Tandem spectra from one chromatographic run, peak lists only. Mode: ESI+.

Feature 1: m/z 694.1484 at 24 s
[140.0715,0.03]|[309.2086,0.17]|[514.9077,0.07]|[562.7954,0.11]|[596.8999,0.06]|[662.8113,0.05]|[686.3997,0.04]|[694.1429,1.00]

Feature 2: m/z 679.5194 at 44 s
[100.1103,0.02]|[186.9908,0.02]|[209.1646,0.04]|[219.1817,0.06]|[268.9964,0.06]|[269.0186,0.01]|[311.2966,0.06]|[327.2048,0.02]|[361.1281,0.08]|[433.0081,0.04]|[452.3577,0.02]|[561.1795,0.01]|[577.3018,0.01]|[596.9961,0.02]|[597.2994,0.05]|[661.4988,0.05]|[662.5080,0.05]|[679.5133,1.00]

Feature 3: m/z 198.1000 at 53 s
[70.0472,0.06]|[84.0638,0.09]|[85.0678,0.15]|[112.0770,0.23]|[113.0607,0.17]|[124.0439,0.05]|[140.0726,1.00]|[198.0975,0.11]

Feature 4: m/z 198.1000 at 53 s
[110.0405,0.09]|[112.0780,0.19]|[140.0741,0.28]|[198.0972,1.00]

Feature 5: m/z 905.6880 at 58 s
[905.6777,1.00]|[905.8148,0.06]|[905.8764,0.18]|[906.1829,0.08]

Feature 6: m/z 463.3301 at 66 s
[455.3343,1.00]

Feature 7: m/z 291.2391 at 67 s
[85.0285,1.00]|[86.0305,0.01]|[109.1011,0.03]|[127.1115,0.04]|[147.1210,0.04]|[229.1437,0.17]|[291.2361,0.79]

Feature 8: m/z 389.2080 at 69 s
[98.9757,0.92]|[99.0037,0.05]|[99.9791,0.29]|[182.9969,1.00]|[183.0686,0.22]|[183.9982,0.10]|[197.0818,0.11]|[257.1074,0.06]|[283.1245,0.08]|[327.1130,0.02]|[328.1166,0.10]

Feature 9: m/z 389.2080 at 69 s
[98.9184,0.16]|[98.9754,0.23]|[103.1315,0.23]|[182.9962,0.86]|[244.0889,0.08]|[267.0896,0.18]|[327.1111,1.00]|[328.1099,0.10]|[389.2050,0.34]

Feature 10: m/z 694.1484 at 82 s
[526.2991,0.16]|[694.1422,1.00]

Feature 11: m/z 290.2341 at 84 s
[63.0988,0.18]|[85.0273,1.00]|[147.1182,0.16]|[229.1423,0.58]

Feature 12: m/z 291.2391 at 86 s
[85.0290,1.00]|[86.0310,0.09]|[127.1106,0.07]|[147.1189,0.03]|[185.1355,0.04]|[218.9425,0.02]|[229.1447,0.19]|[291.2363,0.59]

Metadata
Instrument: 6560 Q-TOF LC/MS
Study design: Untargeted LC-HRMS lipidomics platform applied to zebrafish liver tissue.
Run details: run type: pooled QC
Project: Lipidomics of zebrafish liver tissues
